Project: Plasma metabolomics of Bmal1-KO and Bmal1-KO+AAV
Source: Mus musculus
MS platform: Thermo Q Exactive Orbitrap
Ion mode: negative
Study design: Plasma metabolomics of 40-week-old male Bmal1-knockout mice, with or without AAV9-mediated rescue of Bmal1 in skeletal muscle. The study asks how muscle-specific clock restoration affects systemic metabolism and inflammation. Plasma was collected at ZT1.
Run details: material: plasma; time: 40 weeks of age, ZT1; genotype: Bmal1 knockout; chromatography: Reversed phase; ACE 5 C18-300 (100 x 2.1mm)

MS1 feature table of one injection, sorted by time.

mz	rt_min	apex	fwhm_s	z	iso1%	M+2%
227.129	8.65	2.5e5	3	1	14	-
318.137	8.67	1.1e5	2	1	26	-
125.061	8.67	3.3e5	3	1	9	-
191.032	8.67	1.8e5	2	-	-	-
430.208	8.68	5.3e5	2	1	24	4
429.081	8.68	1.8e5	2	1	23	-
201.113	8.68	1.1e5	3	-	-	-
299.021	8.68	1.5e5	1	-	-	-
237.038	8.68	1.1e5	2	-	-	-
169.051	8.69	7.9e5	3	1	11	-
271.984	8.69	1.7e5	1	-	-	-
244.965	8.69	2.4e5	5	-	-	-
162.839	8.69	1.8e5	1	-	-	-
248.005	8.69	1.2e5	2	-	-	-
246.962	8.69	1.0e5	1	-	-	-
301.073	8.70	1.7e5	3	-	-	-
160.841	8.70	1.4e5	1	-	-	-
74.024	8.70	1.2e5	2	-	-	-
382.093	8.70	5.0e5	3	1	23	-
464.060	8.70	1.5e5	2	-	-	-
92.026	8.70	1.3e5	1	-	-	-
186.792	8.70	2.5e5	2	-	-	-
322.051	8.70	2.3e5	4	-	-	-
427.169	8.70	2.2e5	2	-	-	-
652.073	8.70	1.3e5	2	-	-	-
146.025	8.70	1.2e5	5	-	-	-
195.810	8.70	1.2e5	2	-	-	-
264.088	8.70	1.1e5	1	-	-	-
197.807	8.70	1.0e5	1	-	-	-
345.203	8.70	1.0e5	2	-	-	-
392.924	8.70	1.0e5	2	-	-	-
375.020	8.71	9.0e5	2	1	19	8
114.019	8.71	5.0e5	2	-	-	-
487.153	8.71	3.6e5	2	1	22	-
187.272	8.71	3.6e5	3	-	-	-
187.223	8.71	3.2e5	3	-	-	-
79.954	8.71	1.8e5	3	-	-	-
606.999	8.71	1.5e5	2	-	-	-
300.986	8.71	1.2e5	2	-	-	-
316.035	8.71	1.1e5	2	-	-	-
266.963	8.71	6.6e5	2	-	-	-
186.739	8.71	3.5e5	2	-	-	-
412.976	8.71	2.1e5	4	-	-	-
392.048	8.71	1.9e5	2	-	-	-
290.040	8.71	1.1e5	3	-	-	-
128.108	8.71	1.0e5	2	-	-	-
115.003	8.71	7.9e5	2	-	-	-
316.965	8.71	2.2e5	4	-	-	-
92.026	8.71	1.1e5	1	-	-	-
366.118	8.71	1.0e5	1	-	-	-
186.786	8.72	2.4e5	3	-	-	-
71.013	8.72	1.3e5	1	-	-	-
471.097	8.72	4.9e5	2	1	25	-
478.169	8.72	1.2e5	1	-	-	-
538.154	8.72	2.7e5	2	1	39	-
175.025	8.73	4.0e5	2	-	-	-
113.024	8.73	3.6e5	3	-	-	-
181.054	8.73	9.2e5	3	-	-	-
493.078	8.73	8.3e5	2	1	21	-
567.171	8.73	6.1e5	2	1	27	-
256.990	8.73	1.1e5	4	-	-	-
589.152	8.73	2.0e5	2	1	31	-
186.794	8.73	1.2e5	1	-	-	-
419.056	8.74	2.0e5	3	-	-	-
322.981	8.75	4.6e5	2	1	10	-
271.984	8.75	1.8e5	2	-	-	-
295.129	8.75	1.1e5	2	-	-	-
341.040	8.75	1.1e5	2	-	-	-
361.036	8.75	3.7e5	2	1	18	-
233.139	8.75	1.5e5	2	1	15	-
254.048	8.75	1.4e5	2	-	-	-
299.020	8.75	1.3e5	3	-	-	-
293.015	8.75	1.1e5	3	-	-	-
195.063	8.76	6.1e5	2	1	10	-
219.027	8.77	2.7e5	2	1	9	-
263.052	8.77	1.3e5	2	-	-	-
287.015	8.77	1.3e5	2	1	12	-
215.092	8.77	1.2e5	3	-	-	-
127.050	8.77	3.2e5	2	-	-	-
175.097	8.77	2.6e5	3	1	9	-
358.054	8.77	1.6e5	3	1	17	-
193.035	8.78	5.3e5	3	1	8	-
146.938	8.78	1.4e5	86	-	-	-
225.113	8.78	1.0e5	8	1	15	-
190.051	8.80	2.4e5	3	1	12	-
317.075	8.80	1.6e5	3	1	14	-
241.108	8.80	5.2e5	3	1	13	1
347.134	8.80	2.5e5	3	1	17	-
617.329	8.80	1.6e5	4	1	33	-
285.170	8.82	2.2e5	3	1	16	-
277.032	8.83	6.0e5	3	1	13	2
201.113	8.83	4.6e5	3	1	11	-
602.785	8.83	1.4e5	3	2	65	-
201.023	8.84	1.0e5	3	1	11	-
171.103	8.85	5.9e5	3	1	9	-
239.090	8.85	2.3e5	3	1	9	-
192.066	8.86	3.8e5	3	1	11	-
336.148	8.87	1.8e5	3	1	14	-
347.171	8.88	1.4e5	3	1	16	-
248.132	8.88	1.1e5	3	1	13	-
